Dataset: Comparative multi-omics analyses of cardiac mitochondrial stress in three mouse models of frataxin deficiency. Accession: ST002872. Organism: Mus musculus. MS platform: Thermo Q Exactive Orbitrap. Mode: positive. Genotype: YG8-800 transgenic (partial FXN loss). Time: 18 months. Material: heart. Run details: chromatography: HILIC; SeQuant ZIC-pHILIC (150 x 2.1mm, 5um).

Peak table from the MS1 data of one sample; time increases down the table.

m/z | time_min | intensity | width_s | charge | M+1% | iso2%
170.117 | 5.91 | 3.6e4 | 15 | - | - | -
149.071 | 5.91 | 3.2e4 | 47 | - | - | -
228.080 | 5.91 | 3.0e4 | 12 | - | - | -
192.102 | 5.93 | 4.6e4 | 27 | - | - | -
188.092 | 5.93 | 3.6e4 | 13 | - | - | -
270.170 | 5.97 | 2.6e5 | 14 | 1 | 16 | -
120.102 | 5.97 | 1.1e5 | 11 | - | - | -
172.169 | 5.97 | 5.3e4 | 29 | - | - | -
232.115 | 5.97 | 4.6e4 | 10 | - | - | -
176.139 | 5.99 | 1.6e5 | 18 | - | - | -
87.044 | 5.99 | 7.8e4 | 13 | - | - | -
196.097 | 5.99 | 6.2e4 | 12 | - | - | -
147.115 | 5.99 | 3.7e4 | 12 | - | - | -
104.992 | 6.02 | 1.6e5 | 211 | - | - | -
85.028 | 6.02 | 6.6e4 | 7 | - | - | -
210.080 | 6.04 | 5.2e4 | 12 | - | - | -
240.120 | 6.06 | 2.3e5 | 13 | 1 | 11 | -
219.136 | 6.06 | 1.3e5 | 12 | - | - | -
159.065 | 6.06 | 9.8e4 | 10 | - | - | -
150.091 | 6.06 | 9.0e4 | 17 | - | - | -
144.102 | 6.06 | 6.5e4 | 15 | - | - | -
212.074 | 6.06 | 5.7e4 | 10 | - | - | -
215.139 | 6.06 | 4.5e4 | 13 | - | - | -
200.997 | 6.06 | 3.7e4 | 77 | - | - | -
113.034 | 6.06 | 3.0e4 | 13 | - | - | -
138.055 | 6.08 | 1.5e5 | 11 | - | - | -
127.123 | 6.08 | 1.4e5 | 13 | - | - | -
275.075 | 6.08 | 7.8e4 | 9 | - | - | -
148.097 | 6.08 | 4.9e4 | 15 | - | - | -
371.043 | 6.08 | 3.5e4 | 14 | - | - | -
104.070 | 6.10 | 4.0e5 | 66 | - | - | -
158.117 | 6.10 | 1.5e5 | 11 | 1 | 12 | -
327.067 | 6.10 | 4.9e4 | 11 | - | - | -
374.018 | 6.10 | 4.5e4 | 14 | - | - | -
248.064 | 6.10 | 3.7e4 | 6 | - | - | -
196.108 | 6.10 | 3.1e4 | 10 | - | - | -
289.040 | 6.12 | 3.6e5 | 14 | 1 | 11 | 9
325.017 | 6.12 | 1.3e5 | 13 | - | - | -
250.051 | 6.12 | 1.1e5 | 14 | - | - | -
311.022 | 6.12 | 9.5e4 | 14 | - | - | -
